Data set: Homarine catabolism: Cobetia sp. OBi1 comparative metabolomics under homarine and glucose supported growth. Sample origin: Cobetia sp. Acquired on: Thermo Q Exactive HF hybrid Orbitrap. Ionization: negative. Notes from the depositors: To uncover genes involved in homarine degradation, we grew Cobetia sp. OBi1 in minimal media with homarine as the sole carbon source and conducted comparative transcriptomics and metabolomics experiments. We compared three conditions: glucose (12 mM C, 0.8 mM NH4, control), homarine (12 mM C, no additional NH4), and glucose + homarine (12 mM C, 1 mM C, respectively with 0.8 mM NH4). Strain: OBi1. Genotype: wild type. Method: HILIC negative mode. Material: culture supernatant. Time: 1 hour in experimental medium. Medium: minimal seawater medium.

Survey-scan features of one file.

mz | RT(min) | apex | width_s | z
80.964 | 0.09 | 8.3e6 | 10 | -
96.959 | 0.09 | 2.2e6 | 10 | -
98.024 | 0.09 | 9.7e5 | 3 | -
72.992 | 0.09 | 9.3e5 | 3 | -
122.035 | 0.09 | 7.4e5 | 5 | -
96.008 | 0.09 | 6.1e5 | 4 | -
106.040 | 0.10 | 5.1e6 | 4 | 1
116.928 | 0.10 | 4.6e6 | 4 | -
83.024 | 0.10 | 2.0e6 | 3 | -
109.040 | 0.10 | 1.9e6 | 3 | -
107.035 | 0.10 | 1.7e6 | 5 | -
132.056 | 0.10 | 1.1e6 | 3 | -
91.029 | 0.10 | 8.9e5 | 3 | -
145.051 | 0.10 | 7.9e5 | 3 | -
65.013 | 0.10 | 7.8e5 | 3 | -
82.029 | 0.10 | 6.7e5 | 4 | -
136.051 | 0.10 | 6.6e5 | 3 | -
92.024 | 0.10 | 6.5e5 | 3 | -
148.051 | 0.10 | 6.3e5 | 4 | -
115.003 | 0.10 | 5.3e5 | 16 | -
85.999 | 0.12 | 6.2e6 | 8 | -
146.965 | 0.12 | 2.0e6 | 4 | -
131.035 | 0.12 | 5.7e5 | 6 | -
209.949 | 0.14 | 6.9e5 | 4 | -
61.987 | 0.15 | 2.1e7 | 11 | -
135.944 | 0.17 | 1.5e6 | 97 | -
117.018 | 0.17 | 5.2e5 | 22 | -
86.024 | 0.18 | 6.8e5 | 42 | -
73.028 | 0.18 | 6.1e5 | 47 | -
72.008 | 0.18 | 5.8e5 | 19 | -
116.928 | 0.20 | 1.7e6 | 21 | -
137.940 | 0.21 | 6.2e5 | 101 | -
96.959 | 0.36 | 7.0e5 | 43 | -
106.040 | 0.42 | 8.4e6 | 6 | 1
107.035 | 0.42 | 1.5e6 | 6 | -
132.056 | 0.42 | 9.7e5 | 6 | -
130.040 | 0.42 | 7.1e5 | 4 | -
120.056 | 0.42 | 6.9e5 | 4 | -
145.051 | 0.42 | 6.4e5 | 4 | -
105.045 | 0.42 | 6.0e5 | 7 | -
131.035 | 0.42 | 5.9e5 | 4 | -
83.024 | 0.46 | 1.3e6 | 5 | -
109.040 | 0.46 | 7.7e5 | 6 | -
65.013 | 0.46 | 7.2e5 | 4 | -
82.040 | 0.46 | 6.5e5 | 5 | -
61.987 | 0.48 | 5.9e6 | 9 | -
91.029 | 0.56 | 6.3e5 | 4 | -
116.928 | 0.63 | 1.5e6 | 11 | -
76.969 | 0.72 | 1.3e6 | 38 | -
107.035 | 0.74 | 8.7e5 | 5 | -
106.040 | 0.80 | 8.1e6 | 4 | 1
83.024 | 0.80 | 1.5e6 | 4 | -
107.035 | 0.80 | 1.3e6 | 4 | -
109.040 | 0.80 | 1.3e6 | 4 | -
82.040 | 0.80 | 1.2e6 | 4 | -
91.029 | 0.80 | 9.9e5 | 4 | -
132.056 | 0.80 | 7.4e5 | 4 | -
65.013 | 0.80 | 7.1e5 | 5 | -
92.024 | 0.80 | 5.8e5 | 4 | -
145.051 | 0.80 | 5.8e5 | 4 | -
61.987 | 0.91 | 4.8e6 | 11 | -
76.969 | 0.91 | 1.5e6 | 10 | -
107.035 | 0.92 | 6.7e5 | 5 | -
95.979 | 0.94 | 6.9e5 | 45 | -
106.040 | 1.00 | 3.6e6 | 4 | -
158.008 | 1.02 | 9.0e5 | 240 | -
210.060 | 1.02 | 8.0e5 | 16 | 1
61.987 | 1.05 | 4.9e6 | 10 | -
157.015 | 1.05 | 1.2e6 | 201 | -
106.040 | 1.09 | 1.3e7 | 4 | -
83.024 | 1.09 | 2.0e6 | 4 | -
65.013 | 1.09 | 1.8e6 | 5 | -
109.040 | 1.09 | 1.8e6 | 4 | -
107.035 | 1.09 | 1.7e6 | 4 | -
82.040 | 1.09 | 1.6e6 | 4 | -
91.029 | 1.09 | 1.3e6 | 4 | -
92.024 | 1.09 | 1.3e6 | 4 | -
145.051 | 1.09 | 9.4e5 | 6 | -
121.051 | 1.09 | 6.3e5 | 4 | -
120.056 | 1.09 | 6.1e5 | 6 | -
136.051 | 1.09 | 5.9e5 | 6 | -
66.009 | 1.09 | 5.7e5 | 6 | -
105.045 | 1.09 | 5.6e5 | 6 | -
111.055 | 1.09 | 5.5e5 | 5 | -
68.013 | 1.09 | 5.4e5 | 5 | -
83.024 | 1.16 | 1.3e6 | 4 | -
132.056 | 1.16 | 8.5e5 | 4 | -
61.987 | 1.22 | 5.1e6 | 9 | -
172.957 | 1.29 | 8.4e5 | 74 | -
106.040 | 1.34 | 1.1e7 | 4 | -
82.040 | 1.34 | 1.3e6 | 4 | -
65.013 | 1.34 | 1.2e6 | 4 | -
92.024 | 1.34 | 9.4e5 | 5 | -
145.051 | 1.34 | 8.5e5 | 4 | -
111.055 | 1.34 | 5.6e5 | 6 | -
163.062 | 1.34 | 5.2e5 | 14 | -
61.987 | 1.37 | 4.4e6 | 11 | -
239.068 | 1.40 | 5.4e5 | 6 | -
65.013 | 1.43 | 1.1e6 | 4 | -
82.040 | 1.43 | 1.1e6 | 6 | -
326.086 | 1.46 | 1.0e6 | 8 | 1
255.026 | 1.46 | 7.2e5 | 6 | -
274.999 | 1.48 | 1.6e6 | 11 | 1
237.129 | 1.49 | 2.8e6 | 6 | 1
253.087 | 1.52 | 6.5e6 | 6 | 1
171.139 | 1.52 | 2.4e6 | 8 | 1
83.024 | 1.54 | 1.9e6 | 6 | -
209.097 | 1.54 | 6.9e5 | 7 | -
157.123 | 1.55 | 1.2e7 | 5 | 1
298.055 | 1.55 | 2.4e6 | 6 | 1
227.038 | 1.57 | 6.5e6 | 6 | 1
221.082 | 1.57 | 1.0e6 | 7 | -
94.980 | 1.58 | 1.4e7 | 85 | -
177.092 | 1.58 | 9.7e5 | 8 | -
199.134 | 1.58 | 7.4e5 | 5 | -
106.040 | 1.60 | 1.8e7 | 4 | 1
83.024 | 1.60 | 4.3e6 | 5 | -
107.035 | 1.60 | 3.4e6 | 5 | -
91.029 | 1.60 | 3.1e6 | 4 | -
109.040 | 1.60 | 2.3e6 | 5 | -
82.040 | 1.60 | 1.9e6 | 5 | -
132.056 | 1.60 | 1.5e6 | 5 | -
120.056 | 1.60 | 1.4e6 | 5 | -
123.055 | 1.60 | 6.9e5 | 4 | -
85.028 | 1.60 | 6.3e5 | 4 | -
210.041 | 1.61 | 8.6e6 | 5 | 1
143.107 | 1.61 | 5.7e6 | 6 | -
211.278 | 1.61 | 1.5e6 | 10 | -
148.112 | 1.61 | 1.5e6 | 10 | -
212.876 | 1.61 | 1.5e6 | 10 | -
135.035 | 1.61 | 9.3e5 | 10 | -
173.118 | 1.61 | 8.8e5 | 15 | -
253.051 | 1.61 | 7.9e5 | 6 | -
194.082 | 1.61 | 7.8e5 | 7 | -
146.097 | 1.61 | 6.3e5 | 11 | -
141.000 | 1.63 | 4.2e6 | 10 | -
213.023 | 1.63 | 2.7e6 | 7 | -
325.185 | 1.63 | 1.0e6 | 24 | -
63.961 | 1.63 | 6.6e5 | 6 | -
212.075 | 1.64 | 1.8e9 | 10 | 1
61.996 | 1.64 | 1.3e6 | 231 | -
226.054 | 1.64 | 1.3e6 | 13 | -
255.233 | 1.66 | 3.1e6 | 423 | 1
241.018 | 1.66 | 2.2e6 | 5 | -
185.118 | 1.66 | 8.4e5 | 10 | -
92.050 | 1.66 | 6.4e5 | 11 | -
211.067 | 1.66 | 5.2e5 | 13 | -
283.265 | 1.67 | 2.2e6 | 412 | -
227.217 | 1.67 | 7.5e5 | 9 | -
61.987 | 1.69 | 5.4e6 | 16 | -
198.059 | 1.69 | 1.6e6 | 8 | -
215.002 | 1.69 | 1.4e6 | 5 | -
205.160 | 1.71 | 1.1e6 | 75 | -
242.176 | 1.71 | 9.0e5 | 6 | -
311.169 | 1.71 | 8.6e5 | 94 | -
239.088 | 1.71 | 5.4e5 | 12 | -
181.991 | 1.72 | 5.4e6 | 5 | 1
129.091 | 1.72 | 2.3e6 | 6 | -
228.070 | 1.72 | 2.1e6 | 13 | -
145.086 | 1.72 | 7.2e5 | 4 | -
80.964 | 1.73 | 1.4e6 | 59 | -
225.056 | 1.73 | 6.6e5 | 7 | -
239.035 | 1.73 | 5.7e5 | 7 | -
234.965 | 1.75 | 6.5e5 | 5 | -
171.102 | 1.77 | 1.9e6 | 14 | 1
232.968 | 1.77 | 1.6e6 | 6 | -
227.002 | 1.77 | 7.7e5 | 7 | -
207.012 | 1.77 | 6.4e5 | 5 | -
106.040 | 1.78 | 4.9e6 | 3 | 1
82.040 | 1.78 | 8.1e5 | 4 | -
188.035 | 1.78 | 5.5e5 | 7 | -
96.976 | 1.80 | 7.6e5 | 107 | -
106.040 | 1.81 | 5.2e6 | 4 | 1
107.035 | 1.81 | 1.0e6 | 7 | -
230.013 | 1.81 | 7.9e5 | 6 | -
132.056 | 1.81 | 7.4e5 | 4 | -
120.056 | 1.81 | 6.4e5 | 6 | -
91.029 | 1.81 | 6.0e5 | 10 | -
149.060 | 1.81 | 5.8e5 | 11 | -
243.034 | 1.83 | 8.9e5 | 6 | -
152.035 | 1.83 | 5.1e5 | 8 | -
62.996 | 1.84 | 7.6e6 | 243 | -
166.014 | 1.86 | 8.0e5 | 6 | -
199.007 | 1.87 | 1.5e8 | 6 | 1
165.055 | 1.87 | 7.6e6 | 5 | 1
182.155 | 1.87 | 6.8e6 | 12 | 1
215.002 | 1.87 | 1.3e6 | 7 | -
399.022 | 1.87 | 1.1e6 | 4 | -
93.034 | 1.87 | 6.8e5 | 14 | -
193.050 | 1.89 | 9.8e5 | 5 | -
137.024 | 1.89 | 6.4e5 | 6 | -
115.076 | 1.90 | 1.2e7 | 6 | 1
183.102 | 1.90 | 1.8e6 | 6 | 1
134.060 | 1.90 | 6.4e5 | 8 | -
61.987 | 1.95 | 3.9e6 | 15 | -
109.040 | 1.95 | 7.7e5 | 15 | -
117.091 | 1.95 | 7.6e5 | 8 | -
171.012 | 1.95 | 7.5e5 | 6 | -
239.002 | 1.95 | 6.2e5 | 6 | -
131.071 | 1.96 | 4.8e6 | 6 | 1
